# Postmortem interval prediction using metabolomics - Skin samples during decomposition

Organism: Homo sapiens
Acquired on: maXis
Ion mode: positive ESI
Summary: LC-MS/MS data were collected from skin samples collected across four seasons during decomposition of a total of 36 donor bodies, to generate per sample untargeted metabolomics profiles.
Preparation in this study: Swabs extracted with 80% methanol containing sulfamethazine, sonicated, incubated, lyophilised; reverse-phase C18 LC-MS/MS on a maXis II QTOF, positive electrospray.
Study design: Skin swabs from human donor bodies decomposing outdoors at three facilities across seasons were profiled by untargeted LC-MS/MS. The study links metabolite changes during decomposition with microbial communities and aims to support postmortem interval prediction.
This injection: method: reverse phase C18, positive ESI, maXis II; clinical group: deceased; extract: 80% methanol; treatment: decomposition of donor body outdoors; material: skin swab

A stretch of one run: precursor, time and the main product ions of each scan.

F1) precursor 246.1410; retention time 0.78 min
86.043 , 0.329
100.035 , 0.362
101.080 , 0.261
110.028 , 0.705
116.071 , 0.251
130.093 , 0.266
144.098 , 0.217
147.078 , 0.343
150.061 , 0.213
160.061 , 0.213
183.086 , 0.237
184.016 , 0.353
187.111 , 0.420
188.062 , 0.217
188.124 , 0.575
195.108 , 0.275
200.131 , 1.000
205.017 , 0.232
207.003 , 0.246
212.085 , 0.469
213.136 , 0.304
216.115 , 0.309
227.089 , 0.275
228.136 , 0.671
229.118 , 0.995
229.144 , 0.382
230.139 , 0.319
235.102 , 0.237

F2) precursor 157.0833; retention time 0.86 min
93.051 , 0.064
96.998 , 0.039
99.039 , 0.054
110.084 , 0.050
120.995 , 0.060
139.072 , 0.038
140.078 , 0.039
157.083 , 1.000

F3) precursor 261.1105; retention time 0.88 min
102.057 , 0.032
114.099 , 0.034
118.064 , 0.040
132.099 , 0.040
136.958 , 0.046
147.074 , 0.034
148.060 , 0.041
171.090 , 0.154
189.072 , 0.064
189.106 , 0.439
190.101 , 0.037
197.130 , 0.128
199.123 , 0.044
200.134 , 0.034
207.142 , 0.040
214.137 , 0.033
216.121 , 0.052
217.065 , 0.042
227.136 , 0.032
242.106 , 0.039
242.139 , 0.067
243.137 , 0.524
243.779 , 0.042
244.141 , 0.114
245.229 , 0.046
251.043 , 0.040
257.092 , 0.036
261.109 , 1.000

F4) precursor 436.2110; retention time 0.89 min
105.072 , 0.433
106.072 , 0.048
122.097 , 1.000
123.099 , 0.188
233.078 , 0.042

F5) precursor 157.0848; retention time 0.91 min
97.058 , 0.026
98.089 , 0.064
98.986 , 0.072
139.101 , 0.063
140.069 , 0.054
154.041 , 0.030
157.083 , 1.000

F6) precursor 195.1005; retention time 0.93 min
89.056 , 1.000
112.087 , 0.489
137.064 , 0.698
151.043 , 0.646
151.066 , 0.677
161.088 , 0.657
190.125 , 0.500

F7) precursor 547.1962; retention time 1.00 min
149.043 , 0.055
206.125 , 0.041
215.098 , 0.055
231.172 , 0.048
233.077 , 0.196
234.139 , 0.074
273.015 , 0.046
331.994 , 0.069
337.106 , 1.000
338.061 , 0.052
338.098 , 0.398
339.091 , 0.051
339.116 , 0.099
365.139 , 0.046
381.071 , 0.045
476.927 , 0.049
520.975 , 0.046
538.524 , 0.051

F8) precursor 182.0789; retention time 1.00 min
107.044 , 0.932
110.071 , 0.740
112.977 , 0.672
113.968 , 0.891
137.058 , 1.000
165.078 , 0.603

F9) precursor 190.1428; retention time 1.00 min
97.073 , 0.105
98.093 , 0.070
100.077 , 0.133
102.054 , 0.126
112.115 , 0.150
116.038 , 0.040
128.102 , 0.106
130.119 , 0.096
137.064 , 0.061
139.090 , 0.098
167.982 , 0.065
172.093 , 0.045
172.113 , 0.061
172.137 , 0.145
173.091 , 0.108
174.121 , 0.090
190.140 , 1.000

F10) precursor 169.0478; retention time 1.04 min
105.036 , 0.091
107.088 , 0.167
109.018 , 0.203
121.068 , 0.139
141.123 , 0.091
169.045 , 1.000

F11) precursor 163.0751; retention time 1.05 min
83.085 , 0.131
91.053 , 0.151
105.034 , 0.282
118.931 , 0.078
129.041 , 0.148
131.937 , 0.103
145.087 , 0.126
146.078 , 0.291
163.073 , 1.000

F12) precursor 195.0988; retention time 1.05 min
85.065 , 0.074
112.089 , 0.201
128.101 , 0.117
151.073 , 0.164
165.991 , 0.219
178.055 , 0.086
195.095 , 1.000

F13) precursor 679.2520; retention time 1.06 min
337.106 , 0.385
338.106 , 0.087
365.137 , 1.000
366.134 , 0.190
367.164 , 0.048

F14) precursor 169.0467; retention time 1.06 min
141.052 , 0.047
145.019 , 0.068
169.045 , 1.000

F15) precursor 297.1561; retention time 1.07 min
93.048 , 0.043
110.037 , 0.048
110.073 , 0.083
149.071 , 0.062
156.077 , 0.193
160.990 , 0.043
165.000 , 0.051
169.116 , 0.041
178.080 , 0.042
195.098 , 0.047
213.011 , 0.038
213.051 , 0.051
224.037 , 0.038
224.071 , 0.096
233.224 , 0.034
237.219 , 0.036
251.138 , 0.070
256.068 , 0.047
257.249 , 0.033
267.082 , 0.047
278.231 , 0.041
279.156 , 0.079
279.183 , 0.034
279.232 , 0.039
280.148 , 0.082
295.047 , 0.043
295.153 , 0.039
297.155 , 1.000

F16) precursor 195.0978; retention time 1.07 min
194.120 , 0.316
194.832 , 0.047
195.055 , 0.246
195.098 , 1.000
195.146 , 0.100

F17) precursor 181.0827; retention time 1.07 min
102.083 , 0.125
105.037 , 0.158
130.089 , 0.184
135.090 , 0.062
135.161 , 0.039
181.084 , 1.000

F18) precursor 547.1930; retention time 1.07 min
231.174 , 0.054
233.078 , 0.114
337.103 , 1.000
338.110 , 0.162

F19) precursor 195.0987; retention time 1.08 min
95.060 , 0.106
112.090 , 0.079
132.050 , 0.070
133.071 , 0.084
137.960 , 0.094
149.065 , 0.068
159.069 , 0.052
167.074 , 0.060
183.022 , 0.083
195.097 , 1.000

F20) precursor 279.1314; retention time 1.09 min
91.059 , 0.305
106.039 , 0.257
109.084 , 0.283
111.084 , 0.261
116.051 , 0.261
127.060 , 0.305
132.070 , 0.239
134.072 , 0.181
136.081 , 0.186
141.022 , 0.217
147.044 , 0.243
147.129 , 0.239
163.069 , 0.164
179.096 , 0.217
183.117 , 0.261
192.115 , 0.323
195.989 , 0.168
200.060 , 0.234
214.122 , 0.279
227.056 , 0.341
232.111 , 0.292
251.237 , 0.310
261.102 , 0.217
262.083 , 0.208
263.099 , 0.265
272.993 , 0.310
277.097 , 0.173
279.128 , 1.000

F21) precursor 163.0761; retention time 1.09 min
101.058 , 0.084
104.997 , 0.036
105.031 , 0.655
106.064 , 0.162
163.073 , 1.000

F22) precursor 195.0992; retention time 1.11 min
111.038 , 0.091
121.028 , 0.102
177.110 , 0.089
178.133 , 0.096
179.076 , 0.067
195.099 , 1.000

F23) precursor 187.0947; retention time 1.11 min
94.064 , 0.146
98.061 , 0.093
107.085 , 0.078
135.082 , 0.124
140.084 , 0.104
141.087 , 0.215
159.072 , 0.106
169.050 , 0.144
169.071 , 0.098
169.092 , 0.102
170.120 , 0.055
187.092 , 1.000

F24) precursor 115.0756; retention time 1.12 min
78.953 , 0.192
83.053 , 0.125
97.059 , 0.038
115.073 , 1.000

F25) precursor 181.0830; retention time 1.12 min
98.108 , 0.059
105.035 , 0.161
113.967 , 0.095
123.044 , 0.112
123.082 , 0.127
137.040 , 0.117
157.964 , 0.095
163.083 , 0.196
164.099 , 0.152
165.086 , 0.159
165.104 , 0.210
181.085 , 1.000

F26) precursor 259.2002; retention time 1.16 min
84.075 , 0.047
98.063 , 0.058
102.088 , 0.051
106.077 , 0.038
130.088 , 0.122
160.101 , 0.043
165.050 , 0.046
182.121 , 0.054
183.159 , 0.047
184.161 , 0.047
186.041 , 0.041
190.995 , 0.065
196.164 , 0.047
197.149 , 0.063
197.175 , 0.045
198.190 , 0.072
207.031 , 0.043
212.163 , 0.070
215.017 , 0.053
225.073 , 0.038
226.189 , 0.055
240.125 , 0.040
240.162 , 0.041
242.146 , 0.098
242.169 , 0.093
242.199 , 0.072
243.129 , 0.063
259.204 , 1.000

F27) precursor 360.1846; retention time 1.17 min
92.049 , 0.053
105.032 , 0.173
133.063 , 0.082
149.044 , 0.047
156.078 , 0.055
159.079 , 0.055
160.143 , 0.073
163.078 , 1.000
164.066 , 0.135
164.086 , 0.081
165.097 , 0.073
193.067 , 0.087
198.085 , 0.066
200.096 , 0.051
213.111 , 0.055
214.179 , 0.051
225.074 , 0.063
231.182 , 0.060
233.061 , 0.074
246.138 , 0.054
261.098 , 0.128
262.075 , 0.052
269.002 , 0.052
269.070 , 0.056
332.104 , 0.059
340.152 , 0.053
342.084 , 0.045
358.115 , 0.062

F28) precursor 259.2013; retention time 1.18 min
96.080 , 0.070
101.058 , 0.072
102.076 , 0.055
111.000 , 0.082
129.059 , 0.075
130.081 , 0.132
131.088 , 0.093
149.060 , 0.050
168.142 , 0.093
184.167 , 0.067
190.139 , 0.054
196.100 , 0.059
196.169 , 0.237
197.178 , 0.070
201.126 , 0.109
205.044 , 0.077
206.084 , 0.058
207.129 , 0.055
208.985 , 0.060
225.132 , 0.073
235.927 , 0.073
241.190 , 0.057
242.162 , 0.072
242.194 , 0.062
243.168 , 0.063
251.046 , 0.070
257.238 , 0.103
259.200 , 1.000

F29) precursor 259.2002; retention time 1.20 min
86.061 , 0.168
97.065 , 0.227
130.085 , 0.423
131.076 , 0.241
132.102 , 0.155
157.040 , 0.275
157.086 , 0.223
160.059 , 0.213
161.100 , 0.168
164.089 , 0.179
183.143 , 0.220
183.170 , 0.172
196.126 , 0.192
196.167 , 1.000
197.174 , 0.189
202.113 , 0.158
206.112 , 0.155
214.047 , 0.172
223.094 , 0.175
237.068 , 0.179
240.053 , 0.155
241.105 , 0.179
242.127 , 0.313
242.147 , 0.254
242.177 , 0.515
243.095 , 0.179
243.172 , 0.230
244.186 , 0.210

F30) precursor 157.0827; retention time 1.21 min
88.065 , 0.778
89.024 , 0.506
97.068 , 1.000
106.996 , 0.160
109.097 , 0.630
110.104 , 0.630
112.083 , 0.840
115.960 , 0.716
123.077 , 0.432
139.068 , 0.654

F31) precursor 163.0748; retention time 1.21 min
105.030 , 0.419
106.037 , 0.102
120.044 , 0.161
120.083 , 0.136
132.102 , 0.125
136.958 , 0.079
138.887 , 0.063
163.071 , 1.000

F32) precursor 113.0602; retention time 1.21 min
95.050 , 0.184
113.063 , 1.000

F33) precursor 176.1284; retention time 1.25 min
95.085 , 0.034
97.068 , 0.040
100.103 , 0.063
102.056 , 0.058
114.092 , 0.061
115.074 , 0.036
115.105 , 0.061
130.092 , 0.042
130.121 , 0.168
154.987 , 0.016
158.101 , 0.029
158.122 , 0.049
159.045 , 0.035
159.124 , 0.027
167.172 , 0.014
176.125 , 1.000

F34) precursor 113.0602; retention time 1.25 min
94.069 , 0.143
95.026 , 0.111
95.040 , 0.201
103.899 , 0.041
113.062 , 1.000

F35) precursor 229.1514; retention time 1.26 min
105.027 , 0.306
105.044 , 0.291
106.037 , 0.217
113.059 , 0.357
116.069 , 1.000
116.096 , 0.078
142.002 , 0.167
149.022 , 0.260
149.058 , 0.810
150.059 , 0.201
170.112 , 0.298
171.054 , 0.194
183.094 , 0.167
185.175 , 0.167
195.024 , 0.112
197.129 , 0.128
205.049 , 0.240
207.034 , 0.143
211.056 , 0.178
211.091 , 0.198
212.118 , 0.070
213.144 , 0.174
214.138 , 0.260

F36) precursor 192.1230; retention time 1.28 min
88.036 , 0.138
91.057 , 0.145
97.058 , 0.123
102.972 , 0.127
111.037 , 0.132
114.090 , 0.104
116.046 , 0.089
118.050 , 0.341
119.054 , 0.078
124.108 , 0.143
133.094 , 0.125
142.105 , 0.114
148.063 , 0.073
157.073 , 0.106
174.092 , 0.095
174.118 , 0.080
175.085 , 0.132
192.122 , 1.000

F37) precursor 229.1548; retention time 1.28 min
86.099 , 0.120
89.055 , 0.095
105.040 , 0.093
113.063 , 0.163
116.041 , 0.154
116.064 , 0.140
128.079 , 0.093
132.100 , 0.072
136.072 , 0.099
149.010 , 0.089
149.061 , 0.545
149.909 , 0.061
150.072 , 0.133
151.085 , 0.102
153.075 , 0.095
178.998 , 0.102
183.089 , 0.072
184.091 , 0.099
185.173 , 0.078
186.944 , 0.078
187.009 , 0.146
195.086 , 0.108
203.152 , 0.127
210.159 , 0.097
211.095 , 0.410
212.102 , 0.222
220.039 , 0.082
229.152 , 1.000

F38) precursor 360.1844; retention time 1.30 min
105.016 , 0.048
105.034 , 0.165
149.045 , 0.077
163.077 , 1.000
163.109 , 0.064
164.060 , 0.125
164.076 , 0.062
165.088 , 0.083
171.107 , 0.043
173.114 , 0.047
175.124 , 0.049
176.130 , 0.048
201.057 , 0.054
225.059 , 0.056
230.079 , 0.056
233.034 , 0.058
233.082 , 0.098
239.083 , 0.047
261.098 , 0.054
289.050 , 0.061
299.186 , 0.106
308.146 , 0.081
343.123 , 0.069

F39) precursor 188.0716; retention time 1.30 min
86.099 , 0.347
113.065 , 0.362
120.980 , 0.101
143.075 , 0.271
144.071 , 0.261
144.107 , 0.241
146.059 , 1.000
153.072 , 0.231
160.090 , 0.196
162.002 , 0.337
169.078 , 0.297
170.042 , 0.292
170.113 , 0.196
170.153 , 0.201
170.995 , 0.342
171.067 , 0.729
182.107 , 0.277

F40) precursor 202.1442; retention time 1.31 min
102.055 , 0.332
105.026 , 0.152
113.057 , 0.060
123.079 , 0.196
125.095 , 0.068
138.126 , 0.116
155.107 , 0.216
168.112 , 0.124
178.041 , 0.192
185.054 , 0.196
185.078 , 0.176
188.059 , 0.156
190.896 , 0.232
202.147 , 1.000

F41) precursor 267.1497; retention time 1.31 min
81.076 , 1.000
97.097 , 0.639
116.075 , 0.653
165.055 , 0.542
166.056 , 0.778
185.063 , 0.625
194.072 , 0.528
197.005 , 0.486
208.173 , 0.820
215.006 , 0.722
222.034 , 0.361
238.105 , 0.903
245.044 , 0.681
257.005 , 0.611
261.033 , 0.806
265.110 , 0.639

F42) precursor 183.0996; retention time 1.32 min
118.981 , 0.079
123.043 , 0.074
125.065 , 0.085
131.977 , 0.061
159.935 , 0.047
159.971 , 0.053
165.103 , 0.057
165.123 , 0.029
166.090 , 0.034
183.098 , 1.000

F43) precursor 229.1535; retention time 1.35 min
81.039 , 0.083
86.094 , 0.108
89.064 , 0.085
103.863 , 0.047
105.027 , 0.080
116.070 , 0.244
117.087 , 0.049
127.006 , 0.074
144.032 , 0.029
149.044 , 0.103
149.067 , 0.121
150.063 , 0.059
164.071 , 0.093
165.062 , 0.083
170.143 , 0.056
172.141 , 0.087
173.105 , 0.061
183.057 , 0.056
185.016 , 0.113
189.021 , 0.093
193.114 , 0.087
195.163 , 0.046
201.157 , 0.080
211.094 , 0.352
212.101 , 0.059
213.163 , 0.077
224.962 , 0.041
229.154 , 1.000

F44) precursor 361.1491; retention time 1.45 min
105.016 , 0.107
105.035 , 0.370
106.031 , 0.100
110.049 , 0.081
134.050 , 0.114
158.008 , 0.085
159.087 , 0.086
163.042 , 0.120
163.076 , 1.000
164.077 , 0.136
168.034 , 0.104
174.151 , 0.092
199.175 , 0.106
203.067 , 0.079
206.072 , 0.081
221.767 , 0.107
224.053 , 0.100
224.074 , 0.100
229.118 , 0.090
233.078 , 0.100
240.093 , 0.092
288.176 , 0.092
289.291 , 0.088
298.198 , 0.086
324.119 , 0.100
341.960 , 0.093
355.115 , 0.107
361.150 , 0.378

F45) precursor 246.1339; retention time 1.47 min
95.089 , 0.311
143.000 , 0.396
154.121 , 0.443
164.097 , 0.802
165.106 , 0.491
166.113 , 0.387
168.101 , 0.491
172.125 , 0.434
173.122 , 0.424
182.078 , 0.377
187.104 , 0.679
193.081 , 0.528
199.068 , 0.387
200.138 , 0.547
209.132 , 0.377
210.116 , 0.528
217.070 , 0.491
227.042 , 0.585
227.098 , 0.481
228.087 , 0.368
228.119 , 1.000
228.166 , 0.613
229.147 , 0.557

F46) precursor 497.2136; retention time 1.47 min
143.097 , 0.044
261.096 , 0.091
282.092 , 0.051
285.057 , 0.042
285.120 , 0.045
300.033 , 0.065
337.063 , 0.137
337.101 , 1.000
338.111 , 0.366
340.221 , 0.042
365.076 , 0.052
424.135 , 0.049
497.217 , 0.049

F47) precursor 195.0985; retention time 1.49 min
103.083 , 0.050
103.131 , 0.049
105.071 , 0.136
133.014 , 0.063
178.053 , 0.063
195.096 , 1.000

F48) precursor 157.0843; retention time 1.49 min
112.099 , 0.202
125.011 , 0.380
128.150 , 0.209
139.081 , 0.217
157.083 , 1.000

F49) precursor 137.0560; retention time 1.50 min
95.086 , 0.096
113.113 , 0.110
119.087 , 0.135
131.979 , 0.144
137.055 , 1.000

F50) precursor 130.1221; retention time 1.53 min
93.068 , 0.034
95.087 , 0.047
96.089 , 0.051
113.060 , 0.026
130.125 , 1.000

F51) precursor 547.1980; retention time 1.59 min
233.044 , 0.041
233.070 , 0.164
337.034 , 0.075
337.107 , 1.000
338.028 , 0.041
338.108 , 0.276
